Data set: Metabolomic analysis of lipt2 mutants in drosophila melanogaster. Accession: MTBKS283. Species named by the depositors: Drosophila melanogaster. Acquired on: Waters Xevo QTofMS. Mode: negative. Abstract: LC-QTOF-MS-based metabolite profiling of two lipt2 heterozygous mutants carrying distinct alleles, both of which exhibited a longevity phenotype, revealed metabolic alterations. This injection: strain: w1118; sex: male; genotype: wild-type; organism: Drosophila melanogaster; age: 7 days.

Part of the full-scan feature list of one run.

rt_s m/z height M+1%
274 89.024 7.1e0 -
274 70.944 3.0e0 -
276 299.006 7.1e0 -
276 87.045 4.1e0 -
276 157.994 4.1e0 -
277 242.970 1.2e1 -
277 128.958 9.1e0 -
277 128.007 3.0e0 -
280 103.036 2.0e0 -
280 133.013 1.4e1 -
280 232.985 1.1e1 -
282 118.918 6.5e0 -
282 60.016 6.3e0 -
282 91.002 6.1e0 -
282 71.016 4.1e0 -
283 242.030 8.7e0 -
283 60.019 8.0e0 -
284 240.974 1.6e1 -
284 174.834 1.0e1 -
285 70.946 4.6e0 -
286 87.042 9.1e0 -
286 120.038 4.1e0 -
287 61.019 5.1e0 -
287 161.078 3.0e0 -
288 158.988 7.9e0 -
289 188.974 1.3e1 -
289 143.021 6.0e0 -
290 128.962 7.1e0 -
290 157.996 7.1e0 -
290 171.060 4.1e0 -
291 142.021 1.0e1 -
291 218.009 7.9e0 -
292 87.042 6.1e0 -
292 91.003 5.4e0 -
294 114.023 4.1e0 -
294 168.836 1.6e1 -
294 182.984 1.6e1 -
294 170.043 1.4e1 -
294 118.917 1.2e1 -
294 197.008 1.2e1 -
295 133.019 5.1e0 -
296 129.020 6.1e0 -
296 60.014 6.1e0 -
297 217.999 1.1e1 -
297 116.976 4.1e0 -
297 128.961 6.1e0 -
297 158.989 6.1e0 -
298 201.019 6.1e0 -
298 88.038 5.1e0 -
298 157.995 3.0e0 -
299 89.022 8.1e0 -
299 220.983 5.1e0 -
301 158.986 8.1e0 -
301 485.954 3.0e0 -
301 125.041 7.1e0 -
301 209.006 2.0e0 -
303 188.974 1.6e1 -
303 299.008 7.1e0 -
304 103.043 3.0e0 -
306 232.983 1.0e1 -
306 118.920 9.1e0 -
306 101.024 6.1e0 -
307 70.947 9.1e0 -
307 297.915 6.9e0 -
307 115.004 6.1e0 -
308 142.021 1.2e1 -
308 218.006 1.4e1 -
310 240.974 1.6e1 -
310 206.966 9.1e0 -
310 226.961 4.2e0 -
310 114.050 4.1e0 -
310 88.993 2.0e0 -
313 131.033 1.0e1 -
313 242.970 9.1e0 -
313 158.995 7.1e0 -
313 128.963 7.1e0 -
314 87.045 1.1e1 -
314 192.957 3.0e0 -
318 168.830 3.0e0 -
320 135.027 1.3e1 -
321 89.028 5.2e0 -
322 219.004 6.1e0 -
323 308.981 7.1e0 -
323 70.947 2.0e0 -
324 91.002 4.1e0 -
324 117.055 3.3e0 -
325 116.970 6.1e0 -
326 111.009 5.1e0 -
326 101.025 2.0e0 -
327 344.025 6.1e0 -
327 143.028 5.1e0 -
327 142.021 1.0e1 -
327 168.837 5.1e0 -
327 158.115 3.0e0 -
328 121.035 3.0e0 -
329 299.006 6.1e0 -
329 102.958 5.1e0 -
329 91.005 7.1e0 -
329 158.990 4.6e0 -
330 188.972 1.0e1 -
330 218.010 7.7e0 -
331 87.042 7.1e0 -
331 128.957 7.1e0 -
331 120.042 3.0e0 -
334 240.973 1.3e1 -
334 70.953 5.1e0 -
335 242.966 1.4e1 -
336 169.050 7.2e0 -
336 143.076 4.1e0 -
336 89.027 6.7e0 -
339 142.022 1.5e1 -
339 186.964 3.0e0 -
339 158.987 7.1e0 -
341 228.161 3.0e0 -
341 195.811 3.0e0 -
341 169.047 1.2e1 -
341 101.027 1.0e1 -
342 603.008 1.3e1 -
342 228.972 1.0e1 -
343 213.000 1.4e1 -
343 192.966 4.7e0 -
344 71.013 3.0e0 -
345 128.956 7.1e0 -
345 326.933 2.0e0 -
346 303.948 1.6e1 -
346 89.023 7.0e0 -
346 179.063 4.1e0 -
348 105.021 6.1e0 -
348 270.977 3.0e0 -
348 170.832 1.4e1 -
348 85.031 3.0e0 -
350 114.050 2.0e0 -
350 73.029 3.0e0 -
351 128.959 9.1e0 -
355 201.029 6.1e0 -
355 206.985 4.1e0 -
355 102.956 4.1e0 -
357 223.021 4.1e0 -
357 78.959 3.0e0 -
357 288.989 2.0e0 -
357 299.002 1.0e1 -
357 157.992 5.1e0 -
357 173.082 3.0e0 -
357 101.031 2.0e0 -
358 170.946 3.0e0 -
358 270.979 3.0e0 -
360 116.972 3.0e0 -
360 96.961 6.1e0 -
360 143.075 5.1e0 -
361 188.969 1.2e1 -
361 89.021 7.1e0 -
361 201.023 7.1e0 -
362 99.047 2.0e0 -
364 240.965 1.4e1 -
364 87.045 7.1e0 -
365 158.991 8.6e0 -
365 143.066 8.1e0 -
365 199.942 3.0e0 -
365 218.011 1.3e1 -
367 128.961 1.2e1 -
367 172.834 5.1e0 -
369 96.966 4.5e0 -
369 168.841 4.1e0 -
370 143.072 6.1e0 -
371 192.958 3.0e0 -
372 234.981 2.0e0 -
374 116.973 3.0e0 -
374 299.000 1.1e1 -
376 224.992 2.0e0 -
376 70.949 2.0e0 -
377 118.923 5.1e0 -
377 232.988 3.0e0 -
377 111.005 3.0e0 -
377 200.102 2.0e0 -
378 117.055 3.0e0 -
378 242.965 9.1e0 -
378 201.027 5.1e0 -
379 188.973 1.4e1 -
380 155.077 3.0e0 -
381 299.004 1.1e1 -
381 129.051 6.1e0 -
381 366.098 2.0e0 -
382 142.018 1.5e1 -
383 158.994 9.1e0 -
383 91.007 4.1e0 -
383 143.072 1.1e1 -
385 142.022 1.6e1 -
385 182.043 6.1e0 -
385 60.016 6.7e0 -
386 134.044 2.5e0 -
387 128.962 1.0e1 -
387 155.070 7.2e0 -
388 188.969 1.3e1 -
388 105.019 3.0e0 -
388 61.016 3.0e0 -
389 96.969 6.1e0 -
390 143.075 9.1e0 -
390 120.037 3.0e0 -
392 240.972 1.4e1 -
392 60.019 9.1e0 -
392 105.019 3.0e0 -
393 303.955 5.1e0 -
393 172.832 4.1e0 -
395 128.958 1.0e1 -
395 170.831 5.1e0 -
395 154.086 1.6e1 -
395 103.036 3.0e0 -
396 101.018 3.4e0 -
397 128.007 4.0e0 -
397 201.024 8.1e0 -
397 299.003 7.1e0 -
397 99.045 3.0e0 -
398 60.013 7.1e0 -
398 284.984 5.1e0 -
399 154.088 1.2e1 -
400 105.020 4.1e0 -
401 59.839 3.0e0 -
402 223.027 6.1e0 -
403 60.019 6.1e0 -
403 303.956 3.0e0 -
404 173.085 5.9e0 -
405 143.029 1.2e1 -
405 242.965 6.0e0 -
405 201.018 5.1e0 -
405 102.956 5.1e0 -
405 188.090 3.0e0 -
406 218.011 1.1e1 -
407 61.016 3.0e0 -
407 168.831 2.0e0 -
409 60.016 1.1e1 -
410 240.968 1.5e1 -
411 128.962 1.1e1 -
411 89.027 7.1e0 -
411 218.006 1.6e1 -
411 129.021 2.0e0 -
413 158.987 1.2e1 -
413 91.004 6.5e0 -
414 143.035 1.1e1 -
414 238.994 2.0e0 -
415 87.043 4.1e0 -
415 171.061 3.0e0 -
416 129.093 1.6e1 -
416 60.020 8.3e0 -
416 524.915 3.0e0 -
417 174.956 4.1e0 -
418 89.023 7.1e0 -
419 144.974 6.7e0 -
419 114.051 4.1e0 -
422 157.998 5.1e0 -
422 171.055 3.0e0 -
422 148.061 2.0e0 -
423 188.977 1.6e1 -
423 426.014 9.1e0 -
423 87.047 5.5e0 -
425 182.962 4.6e0 -
425 103.042 3.0e0 -
427 128.960 1.0e1 -
428 174.955 5.1e0 -
429 60.017 9.1e0 -
430 125.043 5.1e0 -
432 121.033 9.1e0 -
433 121.028 8.1e0 -
435 154.083 1.5e1 -
437 170.837 4.1e0 -
438 102.959 8.1e0 -
438 187.065 4.1e0 -
438 173.083 3.0e0 -
438 141.222 3.0e0 -
438 103.036 2.0e0 -
439 128.956 1.0e1 -
439 242.965 8.1e0 -
440 89.021 9.1e0 -
442 157.996 6.5e0 -
442 209.006 4.1e0 -
442 201.031 9.1e0 -
442 116.977 5.0e0 -
442 129.090 4.3e0 -
444 188.968 1.5e1 -
444 128.959 1.0e1 -
444 96.969 6.1e0 -
446 61.019 3.0e0 -
446 242.968 7.1e0 -
447 240.971 1.6e1 -
447 60.018 1.2e1 -
448 99.046 3.0e0 -
449 175.095 1.4e1 -
449 111.083 1.0e1 -
449 299.004 8.1e0 -
449 129.088 4.1e0 -
449 226.957 3.0e0 -
450 664.119 1.1e1 -
451 157.999 6.1e0 -
451 220.996 6.1e0 -
451 102.963 5.1e0 -
451 209.015 3.0e0 -
452 169.045 3.0e0 -
454 70.946 5.1e0 -
454 87.043 4.8e0 -
456 170.834 3.0e0 -
457 314.973 4.1e0 -
458 116.972 5.1e0 -
461 87.046 7.1e0 -
461 132.947 3.0e0 -
462 142.019 1.7e1 -
462 240.972 1.3e1 -
462 61.017 3.0e0 -
463 99.009 2.0e0 -
464 208.996 4.1e0 -
465 128.001 5.1e0 -
465 244.960 9.1e0 -
466 547.952 3.0e0 -
467 125.048 6.4e0 -
467 243.970 4.1e0 -
469 111.081 1.6e1 -
469 72.941 5.1e0 -
469 70.955 2.0e0 -
470 91.003 8.1e0 -
472 158.990 7.1e0 -
472 72.946 2.0e0 -
472 87.047 4.4e0 -
473 102.953 7.1e0 -
474 165.021 6.1e0 -
474 529.938 4.1e0 -
475 218.012 9.1e0 -
475 242.963 9.1e0 -
475 87.043 5.1e0 -
476 61.017 3.0e0 -
479 220.995 6.1e0 -
479 60.017 8.1e0 -
479 121.026 6.1e0 -
479 144.968 4.1e0 -
479 256.971 2.0e0 -
480 223.016 7.1e0 -
480 209.006 6.1e0 -
481 174.956 2.0e0 -
484 218.008 1.0e1 -
484 99.047 4.1e0 -
484 125.041 5.1e0 -
484 96.964 5.1e0 -
485 158.090 8.1e0 -
485 73.031 3.0e0 -
486 228.131 7.1e0 -
488 142.022 1.6e1 -
488 201.028 8.1e0 -
488 157.996 4.9e0 -
489 130.957 5.1e0 -
489 192.958 3.0e0 -
490 299.002 6.1e0 -
490 114.056 4.1e0 -
493 187.006 3.0e0 -
493 245.148 2.0e0 -
495 111.079 5.1e0 -
495 99.045 3.6e0 -
495 61.017 3.0e0 -
498 240.973 1.4e1 -
498 299.011 7.1e0 -
498 102.966 4.1e0 -
498 219.006 6.3e0 -
499 282.133 3.0e0 -
500 128.961 1.3e1 -
500 241.974 3.0e0 -
502 155.072 1.2e1 -
502 595.891 6.1e0 -
502 219.011 6.3e0 -
504 89.024 1.0e1 -
504 72.942 2.0e0 -
505 170.080 1.5e1 -
505 70.947 5.1e0 -
505 144.069 3.0e0 -
506 125.041 5.0e0 -
506 192.949 3.0e0 -
507 218.003 1.2e1 -
507 111.084 5.1e0 -
507 102.961 4.1e0 -
508 154.088 7.1e0 -
508 91.006 6.1e0 -
510 574.887 7.1e0 -
510 220.988 5.1e0 -
510 87.048 5.1e0 -
510 223.034 4.1e0 -
510 634.919 4.1e0 -
510 78.959 3.0e0 -
511 116.972 7.1e0 -
512 155.073 1.0e1 -
512 171.068 8.4e0 -
512 175.099 2.0e0 -
513 128.957 7.1e0 -
513 121.032 5.1e0 -
513 103.043 4.1e0 -
514 111.078 5.1e0 -
514 187.007 3.0e0 -
514 201.027 7.1e0 -
514 191.024 4.1e0 -
515 125.048 6.1e0 -
515 589.973 4.1e0 -
516 242.969 7.1e0 -
516 103.043 4.1e0 -
517 91.003 5.1e0 -
518 158.993 1.0e1 -
518 60.021 9.1e0 -
